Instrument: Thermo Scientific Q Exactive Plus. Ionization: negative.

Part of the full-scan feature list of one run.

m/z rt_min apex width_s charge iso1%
395.2439 12.50 3.0e5 5 1 19
239.1654 12.50 1.8e5 3 - -
328.2316 12.50 1.1e5 4 - -
327.0874 12.52 3.2e5 3 - -
399.3227 12.52 1.5e5 3 - -
337.2387 12.53 8.6e5 3 1 21
465.2317 12.53 5.0e5 4 1 25
389.2696 12.53 4.0e5 3 - -
342.2076 12.53 1.3e5 2 - -
447.3113 12.53 9.5e4 6 - -
421.0904 12.54 1.5e5 3 - -
315.2540 12.55 8.6e5 3 1 19
583.2564 12.55 2.3e5 2 - -
379.2490 12.55 9.2e4 25 - -
465.3218 12.57 8.1e5 3 1 30
811.4201 12.57 3.1e5 4 1 39
447.0833 12.57 2.5e5 6 - -
535.3638 12.58 9.3e5 3 1 31
507.1012 12.58 7.5e5 3 1 18
511.0957 12.58 4.1e5 3 - -
481.3535 12.58 3.6e5 3 1 31
570.0962 12.58 3.4e5 3 - -
506.0841 12.58 3.2e5 5 - -
499.3094 12.58 2.5e5 7 - -
528.1048 12.58 1.9e5 5 - -
525.2162 12.58 1.7e5 4 1 33
509.2575 12.58 1.3e5 4 - -
555.3353 12.58 9.4e4 8 - -
425.1179 12.60 3.9e5 3 - -
429.2645 12.60 2.8e5 3 - -
415.3177 12.60 1.8e5 3 - -
513.2895 12.60 1.7e5 5 - -
419.2440 12.60 9.1e4 33 - -
385.0928 12.61 6.4e5 3 - -
389.2694 12.61 5.5e5 4 1 22
479.3377 12.61 4.4e5 4 1 28
449.2908 12.61 3.3e5 18 1 27
407.2439 12.61 1.8e5 9 1 19
521.2578 12.61 1.8e5 6 1 30
513.3255 12.61 1.7e5 3 - -
463.3063 12.61 1.6e5 6 - -
420.2503 12.62 6.5e5 4 - -
287.2228 12.62 5.7e5 3 1 17
345.2104 12.62 4.2e5 5 1 21
442.2892 12.62 1.8e5 7 - -
603.2711 12.62 1.5e5 3 - -
374.2445 12.62 1.2e5 3 - -
343.2124 12.62 1.1e5 5 - -
405.2646 12.62 1.0e5 9 - -
459.2734 12.63 4.1e5 4 1 31
476.3010 12.63 2.7e5 3 - -
339.0873 12.63 1.5e5 3 - -
557.2650 12.63 1.5e5 3 - -
381.3121 12.63 1.1e5 4 - -
481.1077 12.64 8.0e5 3 1 19
544.1035 12.64 1.4e5 4 - -
425.1489 12.66 8.3e5 3 1 24
497.2944 12.66 8.2e5 5 1 30
464.1597 12.66 6.6e5 3 1 26
442.1390 12.66 4.1e5 2 1 24
425.2910 12.66 4.0e5 26 1 28
361.1327 12.66 2.2e5 2 - -
379.1435 12.66 1.2e5 2 - -
617.2942 12.66 9.7e4 6 - -
554.3832 12.66 9.0e4 47 - -
195.1391 12.67 2.8e5 3 - -
332.2231 12.67 2.0e5 3 - -
1109.5598 12.67 1.2e5 2 - -
475.1973 12.67 9.6e4 4 - -
155.8741 12.69 1.6e5 19 - -
801.4507 12.69 1.0e5 2 - -
425.1182 12.69 4.8e5 2 - -
349.1657 12.69 1.3e5 2 - -
487.3432 12.69 1.1e5 2 - -
431.2800 12.69 1.0e5 2 - -
464.1289 12.69 1.0e5 3 - -
351.2178 12.69 9.6e4 3 - -
571.1136 12.70 4.0e5 2 1 19
643.4267 12.70 1.1e5 6 1 37
481.1078 12.71 4.5e5 3 1 16
280.1245 12.71 1.7e5 53 - -
566.1242 12.71 1.4e5 3 - -
395.1896 12.71 1.3e5 4 - -
575.1084 12.71 1.1e5 3 - -
585.4016 12.71 9.7e4 34 1 38
365.1967 12.72 8.5e5 3 1 18
392.2916 12.72 7.0e5 3 - -
146.9386 12.72 5.9e5 97 - -
787.4194 12.72 4.5e5 4 1 39
521.3485 12.72 3.3e5 61 - -
383.3279 12.72 3.1e5 3 - -
287.2228 12.72 2.5e5 3 - -
427.3066 12.72 2.3e5 14 - -
387.1789 12.72 2.3e5 3 - -
567.3903 12.72 2.2e5 44 1 38
271.1915 12.72 2.1e5 3 - -
519.3327 12.72 1.9e5 43 1 25
660.4169 12.72 1.9e5 3 1 38
283.1915 12.72 1.8e5 4 - -
471.3331 12.72 1.8e5 32 - -
565.3747 12.72 1.5e5 54 - -
257.1759 12.72 1.2e5 3 - -
381.2647 12.72 1.2e5 13 - -
489.2855 12.72 1.1e5 43 - -
190.9285 12.74 9.4e5 52 - -
498.2133 12.74 8.4e5 3 1 29
345.2104 12.74 7.8e5 3 1 17
511.3045 12.74 5.9e5 7 1 27
398.2544 12.74 4.5e5 2 - -
470.3597 12.74 4.3e5 2 - -
476.1924 12.74 3.4e5 4 1 27
511.0959 12.74 2.5e5 5 - -
84.0077 12.74 2.3e5 4 - -
485.1025 12.74 1.7e5 3 - -
117.9286 12.74 1.7e5 155 - -
384.2752 12.74 1.6e5 3 - -
497.1027 12.74 1.5e5 3 - -
534.3432 12.74 1.4e5 4 - -
569.4061 12.74 1.4e5 50 1 35
381.2263 12.74 1.4e5 4 - -
563.3591 12.74 1.2e5 17 1 34
363.2177 12.74 1.1e5 2 - -
588.3570 12.74 9.8e4 4 - -
561.3436 12.74 8.8e4 8 1 58
495.2790 12.75 3.0e5 7 1 33
293.1756 12.75 2.3e5 4 - -
376.2340 12.75 2.1e5 2 - -
753.4283 12.75 1.7e5 4 1 48
499.3095 12.75 1.5e5 6 1 33
285.2071 12.75 1.3e5 4 - -
489.1305 12.76 7.5e5 3 1 18
101.9808 12.76 6.2e5 19 - -
327.1813 12.76 4.0e5 3 - -
528.1415 12.76 3.0e5 2 - -
124.0015 12.76 2.8e5 27 - -
481.3537 12.76 2.5e5 4 1 34
535.2736 12.76 2.3e5 3 1 27
506.1204 12.76 1.9e5 2 - -
570.0965 12.76 1.5e5 6 - -
617.2755 12.76 1.3e5 3 - -
271.1374 12.76 1.1e5 2 - -
345.0319 12.76 1.0e5 3 - -
545.1205 12.77 6.5e5 3 1 18
360.2579 12.77 2.0e5 2 - -
331.1916 12.77 1.7e5 4 - -
224.0930 12.77 1.7e5 3 - -
168.9867 12.77 1.2e5 22 - -
136.8631 12.77 9.0e4 37 - -
132.8678 12.78 3.5e5 39 - -
134.8650 12.78 2.0e5 39 - -
829.2223 12.78 1.6e5 4 1 40
353.2334 12.78 9.7e4 11 - -
449.3269 12.78 9.2e4 6 - -
341.1030 12.79 3.1e5 3 - -
447.3115 12.79 2.4e5 3 1 26
635.1257 12.79 2.2e5 2 - -
393.2496 12.79 1.4e5 3 - -
454.3651 12.79 1.1e5 3 - -
295.1914 12.79 1.0e5 3 - -
445.2956 12.79 1.0e5 3 - -
443.0885 12.79 8.9e4 5 - -
417.2646 12.80 6.1e5 3 1 27
215.1652 12.80 4.8e5 3 - -
406.2631 12.80 3.7e5 3 1 20
541.2840 12.80 3.2e5 3 1 30
455.3265 12.80 1.1e5 3 - -
467.3365 12.81 1.1e5 3 - -
323.1289 12.82 2.9e5 2 - -
394.2961 12.82 2.1e5 3 - -
431.3278 12.82 1.7e5 3 - -
523.2735 12.82 1.6e5 4 1 31
528.1413 12.84 7.9e5 3 1 22
401.2656 12.84 4.9e5 3 1 24
506.1205 12.84 4.5e5 3 - -
533.2941 12.84 3.4e5 4 1 35
388.3068 12.84 3.1e5 5 - -
315.2540 12.84 2.2e5 3 1 21
266.1035 12.84 2.1e5 3 - -
525.3254 12.84 2.0e5 4 1 30
486.3438 12.84 1.3e5 3 1 50
525.1139 12.84 1.2e5 3 - -
634.1089 12.84 1.1e5 4 - -
557.1177 12.84 1.1e5 2 - -
571.1135 12.85 5.6e5 4 1 20
575.1086 12.85 2.7e5 4 1 20
496.3756 12.85 2.6e5 3 - -
614.1194 12.85 1.2e5 4 - -
609.1329 12.86 2.6e5 2 1 21
549.1156 12.86 2.1e5 3 - -
239.1654 12.86 2.0e5 3 - -
419.2804 12.86 1.9e5 3 - -
588.1266 12.86 1.0e5 3 - -
450.1957 12.87 2.9e5 4 1 24
521.2395 12.87 2.1e5 3 1 32
300.1243 12.87 1.3e5 2 - -
356.2235 12.87 1.2e5 3 - -
699.1383 12.87 9.1e4 1 - -
592.1540 12.88 3.7e5 2 - -
570.1333 12.88 2.7e5 2 - -
442.3174 12.88 1.6e5 2 - -
